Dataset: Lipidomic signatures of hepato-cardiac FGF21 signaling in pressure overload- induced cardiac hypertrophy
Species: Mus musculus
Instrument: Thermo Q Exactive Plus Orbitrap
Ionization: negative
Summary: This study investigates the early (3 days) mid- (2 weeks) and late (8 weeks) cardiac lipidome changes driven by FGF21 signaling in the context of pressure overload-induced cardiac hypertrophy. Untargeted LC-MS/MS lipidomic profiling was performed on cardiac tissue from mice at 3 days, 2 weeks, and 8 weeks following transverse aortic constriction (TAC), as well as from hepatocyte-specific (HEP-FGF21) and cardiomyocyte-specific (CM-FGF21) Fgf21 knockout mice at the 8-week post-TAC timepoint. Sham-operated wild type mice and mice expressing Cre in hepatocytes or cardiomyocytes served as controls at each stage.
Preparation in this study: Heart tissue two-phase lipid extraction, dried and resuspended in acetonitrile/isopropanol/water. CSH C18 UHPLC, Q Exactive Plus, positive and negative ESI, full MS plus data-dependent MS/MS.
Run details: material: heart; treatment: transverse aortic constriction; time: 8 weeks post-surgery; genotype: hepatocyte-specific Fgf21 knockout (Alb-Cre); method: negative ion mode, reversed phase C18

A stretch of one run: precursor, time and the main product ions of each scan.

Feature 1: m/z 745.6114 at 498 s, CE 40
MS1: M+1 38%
78.957 [21]
216.990 [5]
255.234 [49]
256.237 [23]
281.248 [100]
282.252 [77]
304.869 [6]
447.287 [8]
561.294 [5]
590.666 [6]
699.603 [9]

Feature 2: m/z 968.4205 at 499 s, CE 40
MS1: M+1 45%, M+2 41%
78.957 [61]
115.919 [100]
158.975 [22]
162.892 [30]
187.926 [7]
242.860 [52]
274.957 [6]
283.265 [12]
484.426 [6]
608.189 [19]
623.539 [7]
662.404 [7]
936.432 [98]

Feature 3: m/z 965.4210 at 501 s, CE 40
78.957 [50]
143.898 [7]
152.994 [5]
158.893 [12]
159.893 [29]
159.904 [5]
238.861 [16]
239.861 [46]
260.823 [6]
283.266 [8]
426.158 [6]
605.191 [24]
884.768 [6]
933.432 [100]

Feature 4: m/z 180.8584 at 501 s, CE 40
62.005 [1]
68.994 [2]
79.956 [3]
95.012 [1]
128.864 [1]
132.989 [3]
136.982 [2]
139.075 [1]
140.995 [2]
160.985 [2]
161.001 [2]
163.887 [5]
164.894 [3]
180.858 [100]

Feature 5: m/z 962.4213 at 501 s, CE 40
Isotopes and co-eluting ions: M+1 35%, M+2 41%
78.957 [62]
140.899 [9]
156.894 [45]
212.919 [7]
214.107 [7]
226.963 [9]
234.141 [8]
236.861 [68]
261.893 [9]
283.265 [10]
555.497 [8]
602.189 [18]
930.259 [9]
930.433 [100]

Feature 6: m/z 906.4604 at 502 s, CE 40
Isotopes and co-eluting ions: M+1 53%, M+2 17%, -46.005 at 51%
78.958 [100]
99.924 [10]
114.002 [10]
115.920 [18]
116.927 [42]
179.892 [40]
180.899 [18]
196.894 [49]
283.263 [11]
546.230 [79]
564.239 [14]
590.196 [18]
621.706 [9]
742.849 [11]

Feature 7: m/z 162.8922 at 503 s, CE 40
68.994 [1]
92.994 [10]
94.993 [1]
114.999 [2]
116.920 [1]
118.991 [2]
135.044 [1]
142.992 [5]
145.889 [7]
152.815 [1]
162.893 [100]

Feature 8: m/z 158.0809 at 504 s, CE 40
58.028 [19]
98.060 [4]
99.924 [4]
100.932 [3]
113.925 [2]
114.091 [7]
115.919 [100]
116.070 [20]
116.927 [5]
140.071 [5]
141.889 [3]
158.081 [8]

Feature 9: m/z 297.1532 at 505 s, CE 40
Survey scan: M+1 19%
62.962 [4]
95.129 [2]
101.856 [2]
136.043 [2]
140.995 [2]
183.011 [53]
197.027 [5]
212.191 [2]
216.010 [3]
228.990 [2]
241.053 [2]
297.153 [100]

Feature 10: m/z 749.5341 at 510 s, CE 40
78.018 [16]
78.957 [37]
127.101 [19]
152.995 [37]
255.233 [84]
283.262 [100]
329.245 [22]
363.754 [18]
526.532 [19]
749.532 [74]

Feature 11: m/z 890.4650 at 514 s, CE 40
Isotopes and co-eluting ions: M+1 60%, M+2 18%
78.958 [100]
99.924 [32]
114.948 [10]
115.919 [13]
141.959 [10]
152.995 [15]
179.891 [27]
180.899 [9]
196.894 [37]
283.264 [29]
546.230 [23]
830.421 [15]
872.456 [14]
890.463 [32]

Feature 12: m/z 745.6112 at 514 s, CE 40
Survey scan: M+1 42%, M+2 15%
60.043 [67]
94.869 [72]
115.087 [64]
120.937 [59]
121.071 [71]
143.132 [75]
255.234 [72]
278.774 [83]
281.247 [95]
451.502 [78]
699.600 [100]

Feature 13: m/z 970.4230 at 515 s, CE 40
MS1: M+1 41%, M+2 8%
68.069 [6]
78.958 [46]
115.919 [10]
121.852 [6]
134.121 [7]
164.894 [31]
177.791 [7]
215.954 [7]
242.862 [11]
244.863 [47]
283.264 [13]
403.018 [8]
610.194 [15]
938.437 [100]

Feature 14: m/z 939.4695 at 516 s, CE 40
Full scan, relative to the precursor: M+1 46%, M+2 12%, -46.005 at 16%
78.958 [100]
139.907 [6]
196.037 [16]
249.924 [6]
270.966 [9]
283.265 [12]
288.980 [8]
352.810 [7]
480.312 [10]
539.241 [15]
555.234 [13]
583.230 [37]
627.203 [9]
847.457 [17]

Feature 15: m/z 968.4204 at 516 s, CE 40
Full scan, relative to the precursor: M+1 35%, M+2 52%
78.958 [52]
115.919 [65]
132.925 [6]
152.995 [10]
158.974 [21]
162.893 [33]
171.894 [9]
182.866 [6]
199.953 [7]
207.113 [7]
241.861 [14]
242.860 [45]
608.194 [12]
936.434 [100]

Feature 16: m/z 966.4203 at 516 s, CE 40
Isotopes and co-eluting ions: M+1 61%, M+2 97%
78.958 [58]
120.875 [10]
160.892 [21]
239.861 [23]
240.860 [49]
240.982 [11]
310.116 [11]
576.613 [13]
606.185 [14]
934.432 [100]

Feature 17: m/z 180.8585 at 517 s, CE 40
66.997 [2]
68.994 [4]
69.033 [2]
79.956 [2]
92.992 [6]
132.990 [4]
136.982 [7]
137.060 [2]
140.995 [3]
160.985 [2]
161.001 [3]
163.887 [12]
164.894 [6]
180.858 [100]

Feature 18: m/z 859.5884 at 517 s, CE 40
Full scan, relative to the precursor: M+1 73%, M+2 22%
99.924 [3]
115.919 [100]
116.927 [4]
132.923 [2]
158.974 [24]
164.873 [2]
685.238 [2]
781.199 [2]

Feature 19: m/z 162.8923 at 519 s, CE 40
68.994 [2]
92.994 [9]
110.011 [1]
116.920 [1]
118.992 [2]
119.049 [1]
142.992 [5]
145.890 [6]
162.893 [100]

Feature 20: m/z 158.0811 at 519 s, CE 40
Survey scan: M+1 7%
58.028 [30]
98.060 [5]
99.924 [2]
100.932 [3]
114.091 [8]
115.919 [100]
116.070 [34]
116.927 [4]
140.070 [8]
141.889 [5]
158.081 [13]

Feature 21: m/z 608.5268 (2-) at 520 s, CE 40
86.733 [10]
100.710 [9]
101.064 [9]
110.318 [11]
119.302 [12]
121.027 [10]
166.055 [12]
265.254 [10]
308.297 [31]
562.519 [100]
575.731 [11]
719.693 [10]
865.732 [13]
1184.825 [13]

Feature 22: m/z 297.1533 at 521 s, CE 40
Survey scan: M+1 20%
62.962 [3]
79.956 [2]
90.970 [1]
170.002 [1]
183.011 [47]
184.019 [2]
188.996 [1]
197.027 [5]
216.010 [2]
228.989 [3]
248.998 [1]
256.984 [3]
276.991 [4]
297.153 [100]

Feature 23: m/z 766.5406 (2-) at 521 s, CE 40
119.118 [3]
140.010 [9]
196.038 [7]
259.244 [6]
283.264 [68]
293.347 [4]
303.232 [100]
305.249 [4]
345.016 [3]
480.308 [10]
766.541 [71]
1338.438 [4]

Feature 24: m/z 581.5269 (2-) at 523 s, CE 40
84.493 [71]
103.004 [70]
122.561 [69]
134.157 [74]
471.532 [71]
603.465 [84]
789.899 [88]
1160.814 [100]

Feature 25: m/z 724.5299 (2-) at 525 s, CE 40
107.896 [3]
110.798 [3]
113.014 [3]
118.961 [2]
140.011 [5]
185.644 [3]
196.037 [3]
279.233 [39]
305.248 [100]
367.013 [3]
436.284 [8]
607.122 [3]
724.530 [63]
1204.160 [3]

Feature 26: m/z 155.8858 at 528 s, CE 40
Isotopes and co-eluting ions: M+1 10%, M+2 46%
58.028 [4]
70.028 [1]
84.044 [4]
139.891 [9]
155.886 [100]

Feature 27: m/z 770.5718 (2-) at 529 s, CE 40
168.042 [4]
224.068 [2]
279.233 [100]
283.264 [39]
508.342 [5]
770.573 [45]

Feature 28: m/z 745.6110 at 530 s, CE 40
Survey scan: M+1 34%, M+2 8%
69.500 [70]
70.516 [70]
166.954 [100]
179.401 [81]
209.115 [81]
452.313 [94]

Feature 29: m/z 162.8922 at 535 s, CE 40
66.997 [1]
92.994 [9]
94.993 [1]
116.920 [1]
118.992 [2]
119.049 [1]
142.992 [5]
145.890 [7]
162.893 [100]

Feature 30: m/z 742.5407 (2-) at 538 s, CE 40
140.011 [2]
279.234 [4]
281.249 [100]
283.263 [3]
478.293 [4]
742.542 [30]
1152.709 [2]

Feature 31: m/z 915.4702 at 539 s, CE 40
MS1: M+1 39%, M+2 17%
78.958 [100]
155.901 [6]
194.021 [10]
196.038 [19]
252.955 [8]
270.968 [10]
283.265 [12]
537.224 [8]
539.246 [14]
555.236 [11]
583.233 [41]
603.200 [13]
653.314 [6]
823.456 [13]

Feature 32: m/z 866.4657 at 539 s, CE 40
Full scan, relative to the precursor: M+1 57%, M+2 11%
78.957 [100]
99.925 [27]
114.948 [8]
115.919 [13]
141.960 [13]
152.995 [17]
179.892 [30]
196.894 [39]
283.264 [34]
303.233 [11]
463.161 [9]
806.420 [22]
848.447 [21]
866.464 [67]

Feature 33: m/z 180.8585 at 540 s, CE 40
68.994 [2]
79.956 [2]
92.993 [2]
94.992 [1]
132.990 [2]
136.982 [2]
139.075 [1]
140.906 [1]
140.995 [1]
160.985 [1]
161.001 [1]
163.887 [6]
164.894 [3]
180.858 [100]

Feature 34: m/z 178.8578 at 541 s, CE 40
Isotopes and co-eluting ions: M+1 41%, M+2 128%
90.997 [1]
92.994 [5]
111.004 [3]
116.919 [1]
121.029 [2]
130.991 [3]
134.987 [1]
138.999 [2]
151.076 [1]
159.005 [2]
161.885 [17]
162.893 [8]
178.858 [100]

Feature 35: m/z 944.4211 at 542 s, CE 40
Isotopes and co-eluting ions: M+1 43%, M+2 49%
78.957 [48]
115.919 [15]
122.000 [7]
161.893 [8]
162.893 [29]
241.862 [6]
242.860 [43]
257.846 [6]
267.889 [6]
283.266 [8]
429.156 [8]
608.187 [14]
912.255 [6]
912.432 [100]

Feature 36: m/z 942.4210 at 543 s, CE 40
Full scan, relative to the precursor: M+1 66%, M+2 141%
78.958 [39]
87.907 [4]
96.956 [4]
159.893 [8]
160.891 [24]
239.860 [19]
240.859 [31]
283.263 [8]
447.126 [5]
576.927 [4]
606.189 [12]
629.543 [4]
910.433 [100]
930.646 [5]

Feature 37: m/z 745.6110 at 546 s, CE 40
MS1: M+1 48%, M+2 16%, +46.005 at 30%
102.949 [100]
118.986 [86]
123.015 [79]
277.185 [99]
460.985 [91]
486.996 [91]

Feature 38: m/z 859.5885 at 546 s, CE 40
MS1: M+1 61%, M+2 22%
95.094 [2]
99.925 [4]
115.919 [100]
116.927 [4]
158.974 [24]
160.892 [2]
207.935 [3]
302.960 [3]

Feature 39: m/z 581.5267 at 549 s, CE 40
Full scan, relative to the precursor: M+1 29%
54.609 [31]
61.698 [35]
70.433 [36]
96.511 [100]
132.671 [29]
235.281 [31]
252.656 [35]
310.271 [33]

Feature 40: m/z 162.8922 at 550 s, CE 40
68.994 [2]
92.994 [11]
97.901 [1]
114.999 [1]
116.920 [4]
118.991 [1]
119.050 [1]
135.044 [1]
142.991 [4]
145.889 [8]
162.893 [100]

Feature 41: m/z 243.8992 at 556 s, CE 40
61.987 [100]
99.924 [12]
100.925 [8]
115.919 [18]
116.927 [2]
151.913 [3]
158.892 [5]
158.975 [3]
159.893 [76]
161.893 [2]
197.906 [21]
199.851 [3]
200.851 [23]
243.900 [18]

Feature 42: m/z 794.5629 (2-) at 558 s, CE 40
140.010 [9]
255.233 [8]
256.237 [7]
269.251 [5]
283.265 [36]
284.267 [29]
285.271 [6]
303.232 [12]
329.249 [35]
330.252 [52]
331.256 [27]
734.567 [16]
762.402 [7]
794.564 [100]

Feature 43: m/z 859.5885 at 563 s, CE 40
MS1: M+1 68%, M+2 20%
99.924 [2]
115.919 [100]
116.927 [3]
158.975 [26]

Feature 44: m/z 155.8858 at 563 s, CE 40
57.033 [1]
58.028 [4]
69.033 [1]
84.044 [6]
85.029 [1]
97.028 [1]
120.961 [1]
139.891 [11]
155.886 [100]

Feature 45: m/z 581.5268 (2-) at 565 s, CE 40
87.775 [49]
96.503 [100]
107.807 [48]
112.837 [47]
209.066 [58]
221.389 [50]
225.806 [52]
267.298 [53]
390.210 [49]
535.522 [70]
710.840 [57]
955.742 [58]
1039.210 [61]
1107.409 [64]

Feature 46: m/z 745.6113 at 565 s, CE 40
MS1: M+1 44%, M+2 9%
78.957 [33]
82.105 [27]
173.052 [28]
187.106 [27]
279.234 [78]
280.237 [100]
281.239 [79]
284.268 [48]
441.280 [30]
461.406 [26]
518.196 [32]
530.159 [32]
638.334 [26]
699.606 [54]

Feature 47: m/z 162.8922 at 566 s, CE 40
68.994 [1]
80.050 [1]
91.018 [1]
92.994 [9]
94.993 [1]
103.045 [1]
116.920 [3]
118.923 [1]
118.991 [1]
119.013 [1]
119.049 [1]
142.991 [4]
145.889 [6]
162.893 [100]

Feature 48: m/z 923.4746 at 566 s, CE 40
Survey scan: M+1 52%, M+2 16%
78.958 [100]
167.004 [7]
180.898 [6]
521.229 [14]
523.249 [10]
539.242 [21]
567.240 [42]
574.999 [7]
831.460 [19]

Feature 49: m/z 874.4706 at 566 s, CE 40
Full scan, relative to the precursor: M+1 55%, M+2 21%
61.987 [8]
78.958 [100]
99.924 [26]
115.919 [18]
141.959 [13]
179.891 [32]
180.899 [8]
196.894 [45]
267.270 [17]
403.265 [13]
530.235 [27]
814.419 [18]
856.460 [11]
874.469 [36]

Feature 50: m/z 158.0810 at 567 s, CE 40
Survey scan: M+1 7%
58.028 [21]
98.060 [4]
99.924 [3]
100.932 [2]
114.091 [6]
115.919 [100]
116.070 [25]
116.927 [3]
140.071 [5]
141.889 [3]
158.081 [10]

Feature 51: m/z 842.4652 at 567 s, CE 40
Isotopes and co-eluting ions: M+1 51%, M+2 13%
78.958 [100]
99.924 [32]
114.948 [13]
115.920 [23]
120.010 [9]
179.891 [19]
196.894 [37]
279.236 [23]
283.267 [28]
285.043 [11]
324.034 [10]
327.235 [21]
782.420 [27]
842.467 [71]

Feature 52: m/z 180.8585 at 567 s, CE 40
68.994 [2]
79.956 [2]
84.883 [1]
92.993 [2]
108.990 [1]
132.989 [2]
136.982 [2]
137.059 [1]
140.995 [3]
160.985 [1]
161.001 [2]
163.887 [5]
164.895 [4]
180.858 [100]

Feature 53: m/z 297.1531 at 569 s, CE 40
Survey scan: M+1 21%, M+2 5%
51.014 [1]
62.962 [3]
68.994 [1]
79.955 [1]
183.011 [48]
184.019 [2]
197.027 [5]
216.010 [2]
228.990 [3]
256.984 [2]
276.990 [3]
297.153 [100]

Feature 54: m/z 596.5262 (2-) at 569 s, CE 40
89.280 [7]
92.366 [7]
97.870 [7]
110.262 [7]
151.223 [8]
161.537 [7]
163.445 [7]
247.538 [7]
251.238 [14]
263.238 [8]
292.976 [8]
294.278 [38]
436.877 [8]
550.521 [100]

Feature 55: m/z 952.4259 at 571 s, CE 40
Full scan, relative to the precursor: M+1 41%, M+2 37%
78.958 [51]
146.898 [9]
161.894 [5]
162.893 [27]
171.893 [4]
187.924 [4]
225.857 [5]
241.861 [7]
242.860 [40]
257.848 [6]
267.269 [5]
549.157 [5]
592.194 [20]
920.438 [100]

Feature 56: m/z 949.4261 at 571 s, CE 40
78.957 [59]
143.898 [9]
158.892 [9]
159.893 [29]
174.880 [6]
222.858 [9]
238.860 [13]
239.860 [50]
254.847 [9]
264.892 [5]
267.271 [7]
470.123 [5]
589.195 [13]
917.436 [100]

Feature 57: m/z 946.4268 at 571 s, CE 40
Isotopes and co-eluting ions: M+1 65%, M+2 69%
78.957 [54]
140.899 [12]
156.894 [29]
160.187 [5]
181.927 [5]
219.859 [5]
236.862 [55]
251.850 [9]
261.893 [6]
267.271 [6]
449.165 [5]
586.195 [18]
914.270 [7]
914.439 [100]

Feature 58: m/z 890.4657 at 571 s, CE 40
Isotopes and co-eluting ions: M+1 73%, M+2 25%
78.957 [100]
99.924 [11]
115.919 [8]
116.927 [36]
177.913 [6]
178.883 [7]
179.891 [37]
180.899 [21]
194.879 [8]
196.894 [45]
530.235 [80]
689.971 [7]
779.687 [7]

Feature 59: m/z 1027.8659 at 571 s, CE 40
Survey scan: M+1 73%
150.128 [49]
424.656 [52]
753.685 [58]
981.861 [100]

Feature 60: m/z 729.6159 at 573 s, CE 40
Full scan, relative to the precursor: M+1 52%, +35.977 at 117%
68.982 [50]
104.795 [51]
138.579 [48]
142.587 [52]
162.892 [100]
473.157 [60]

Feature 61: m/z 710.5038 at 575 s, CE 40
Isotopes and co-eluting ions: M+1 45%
56.930 [8]
87.073 [8]
97.102 [7]
115.919 [100]
158.975 [30]
178.061 [8]
206.152 [8]
703.207 [9]

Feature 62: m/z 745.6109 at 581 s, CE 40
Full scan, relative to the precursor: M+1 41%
294.258 [51]
503.987 [61]
629.142 [60]
699.605 [100]

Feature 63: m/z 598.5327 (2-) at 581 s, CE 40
83.810 [16]
139.681 [16]
154.112 [16]
198.771 [13]
213.828 [16]
325.570 [14]
352.727 [14]
364.379 [15]
463.238 [17]
552.523 [100]
564.385 [17]
877.141 [24]

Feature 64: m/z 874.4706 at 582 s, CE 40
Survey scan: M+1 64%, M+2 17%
78.958 [100]
99.924 [25]
114.948 [12]
115.919 [18]
141.959 [14]
179.891 [27]
180.899 [12]
196.894 [47]
267.269 [10]
403.262 [11]
530.233 [26]
814.427 [20]
856.455 [22]
874.476 [36]

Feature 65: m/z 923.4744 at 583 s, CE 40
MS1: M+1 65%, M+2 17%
67.897 [8]
78.958 [100]
139.906 [15]
155.902 [12]
254.951 [8]
403.263 [8]
464.313 [16]
465.320 [12]
521.235 [16]
523.245 [24]
539.242 [24]
567.235 [43]
735.044 [8]
831.454 [23]

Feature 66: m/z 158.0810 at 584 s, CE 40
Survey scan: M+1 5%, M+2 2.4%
58.028 [24]
98.060 [5]
99.924 [4]
114.091 [8]
115.919 [100]
116.070 [30]
116.927 [4]
140.070 [6]
141.889 [4]
158.081 [13]

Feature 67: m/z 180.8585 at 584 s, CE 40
68.994 [4]
79.956 [2]
92.992 [6]
104.994 [2]
115.919 [1]
132.989 [4]
136.982 [9]
139.075 [2]
140.994 [2]
160.985 [2]
161.001 [2]
163.887 [10]
164.895 [6]
180.858 [100]

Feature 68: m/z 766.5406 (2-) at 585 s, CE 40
140.010 [8]
152.860 [5]
158.145 [5]
174.612 [5]
196.037 [6]
205.196 [5]
255.234 [13]
256.237 [16]
283.264 [61]
303.232 [100]
480.309 [7]
706.567 [27]
766.540 [68]
775.895 [5]

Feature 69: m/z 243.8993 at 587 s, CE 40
61.987 [100]
99.924 [12]
100.924 [6]
115.919 [15]
151.912 [3]
158.892 [5]
158.975 [2]
159.893 [72]
197.906 [22]
199.851 [2]
200.851 [16]
243.900 [18]

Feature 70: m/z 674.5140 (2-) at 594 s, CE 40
140.011 [2]
196.037 [5]
204.109 [2]
227.201 [3]
255.233 [100]
257.049 [2]
374.803 [2]
398.349 [2]
418.274 [3]
436.287 [7]
674.513 [37]
738.835 [2]
751.511 [2]
800.045 [3]

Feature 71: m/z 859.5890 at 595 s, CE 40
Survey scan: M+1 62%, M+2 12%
99.924 [3]
111.061 [2]
115.919 [100]
158.975 [22]
431.498 [2]
483.026 [2]

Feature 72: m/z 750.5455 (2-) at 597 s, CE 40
140.011 [10]
196.037 [8]
259.244 [10]
260.424 [6]
303.233 [100]
331.266 [21]
464.316 [15]
512.830 [6]
750.547 [81]
905.725 [6]
936.806 [7]
946.619 [6]
1397.011 [7]
1429.051 [7]

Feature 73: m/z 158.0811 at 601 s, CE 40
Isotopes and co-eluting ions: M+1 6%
58.028 [20]
98.060 [5]
99.924 [3]
100.932 [2]
114.091 [7]
115.919 [100]
116.070 [25]
116.927 [4]
140.071 [6]
141.889 [5]
158.081 [10]

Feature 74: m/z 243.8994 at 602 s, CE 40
61.987 [100]
99.924 [8]
100.925 [4]
115.919 [8]
151.912 [3]
158.892 [3]
159.893 [51]
197.906 [21]
199.851 [2]
200.851 [10]
243.900 [18]

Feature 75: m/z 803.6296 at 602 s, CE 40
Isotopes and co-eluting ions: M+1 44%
60.932 [4]
78.958 [100]
128.045 [4]
168.042 [29]
201.984 [4]
205.785 [4]
453.675 [4]
461.040 [5]
511.971 [4]
553.073 [5]
743.611 [61]
743.739 [8]

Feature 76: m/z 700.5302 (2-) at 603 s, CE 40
140.010 [4]
159.826 [2]
196.038 [3]
225.021 [2]
239.240 [2]
255.233 [71]
281.248 [100]
436.285 [7]
444.286 [3]
462.298 [4]
700.531 [67]
769.226 [2]

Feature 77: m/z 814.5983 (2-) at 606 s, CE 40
112.167 [3]
120.799 [3]
239.890 [3]
279.233 [100]
281.247 [6]
492.346 [4]
754.577 [81]
987.111 [4]

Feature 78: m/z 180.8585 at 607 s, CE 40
68.994 [5]
79.956 [3]
92.992 [9]
94.992 [2]
104.994 [2]
115.919 [3]
132.990 [3]
136.983 [9]
140.995 [3]
160.985 [3]
161.001 [2]
163.887 [15]
164.895 [7]
180.858 [100]

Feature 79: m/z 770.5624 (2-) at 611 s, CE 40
131.974 [7]
140.011 [10]
160.152 [6]
182.634 [6]
185.507 [6]
283.265 [23]
284.267 [36]
285.271 [11]
305.248 [60]
306.251 [67]
307.255 [37]
319.828 [6]
770.565 [100]
1259.731 [8]

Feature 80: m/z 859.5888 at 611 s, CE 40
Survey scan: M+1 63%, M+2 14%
99.924 [3]
100.932 [2]
115.919 [100]
116.927 [4]
158.974 [24]
383.393 [3]
631.799 [2]

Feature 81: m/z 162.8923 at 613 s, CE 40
68.994 [1]
91.018 [1]
92.994 [8]
94.993 [1]
114.999 [1]
116.920 [3]
118.991 [1]
119.013 [1]
119.049 [1]
142.992 [4]
145.890 [6]
162.893 [100]

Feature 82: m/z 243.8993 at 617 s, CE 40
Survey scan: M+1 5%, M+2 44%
61.987 [100]
99.924 [12]
100.924 [6]
115.919 [13]
151.913 [2]
158.892 [6]
159.893 [77]
161.893 [3]
197.906 [19]
199.851 [3]
200.851 [16]
243.900 [17]

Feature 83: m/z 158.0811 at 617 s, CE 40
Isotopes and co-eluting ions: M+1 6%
58.028 [22]
98.060 [5]
99.924 [3]
100.932 [3]
114.091 [8]
115.919 [100]
116.070 [28]
116.927 [4]
140.071 [6]
141.889 [5]
158.081 [11]

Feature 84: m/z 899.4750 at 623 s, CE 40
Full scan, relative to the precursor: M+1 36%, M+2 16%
78.958 [100]
210.928 [12]
214.941 [12]
216.827 [10]
224.863 [12]
339.230 [12]
353.019 [12]
521.235 [16]
523.247 [28]
539.244 [25]
567.240 [69]
585.326 [15]
807.465 [20]

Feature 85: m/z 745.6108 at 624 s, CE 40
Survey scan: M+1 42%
61.987 [10]
78.958 [100]
141.011 [8]
153.806 [9]
168.043 [10]
398.765 [10]
699.611 [14]
745.617 [53]

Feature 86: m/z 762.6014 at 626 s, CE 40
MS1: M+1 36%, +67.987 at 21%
61.987 [100]
241.068 [2]
316.308 [3]
316.767 [3]
381.379 [3]
635.592 [3]

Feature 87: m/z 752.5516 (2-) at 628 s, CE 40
122.000 [4]
140.010 [10]
196.037 [6]
197.937 [4]
243.452 [4]
303.233 [59]
304.236 [73]
305.239 [39]
402.851 [4]
464.313 [6]
465.321 [13]
466.317 [6]
752.553 [100]

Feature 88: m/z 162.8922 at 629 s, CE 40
52.961 [1]
61.987 [1]
68.994 [1]
69.069 [1]
69.072 [1]
92.994 [8]
94.993 [1]
106.863 [1]
116.001 [1]
118.992 [1]
119.049 [1]
142.992 [4]
145.890 [6]
162.893 [100]

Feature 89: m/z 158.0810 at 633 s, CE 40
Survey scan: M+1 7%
58.028 [24]
98.059 [4]
99.924 [3]
100.932 [2]
114.091 [7]
115.919 [100]
116.070 [28]
116.927 [4]
140.071 [7]
141.889 [4]
158.081 [10]

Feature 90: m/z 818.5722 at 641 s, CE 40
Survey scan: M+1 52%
78.958 [39]
98.084 [12]
177.882 [13]
231.778 [12]
279.235 [15]
283.243 [19]
308.120 [13]
311.297 [73]
327.234 [100]
356.304 [12]
446.496 [12]
487.556 [12]
644.842 [14]
818.568 [29]

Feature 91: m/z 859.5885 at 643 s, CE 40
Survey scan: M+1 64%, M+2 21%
99.924 [3]
115.919 [100]
116.927 [3]
158.975 [25]
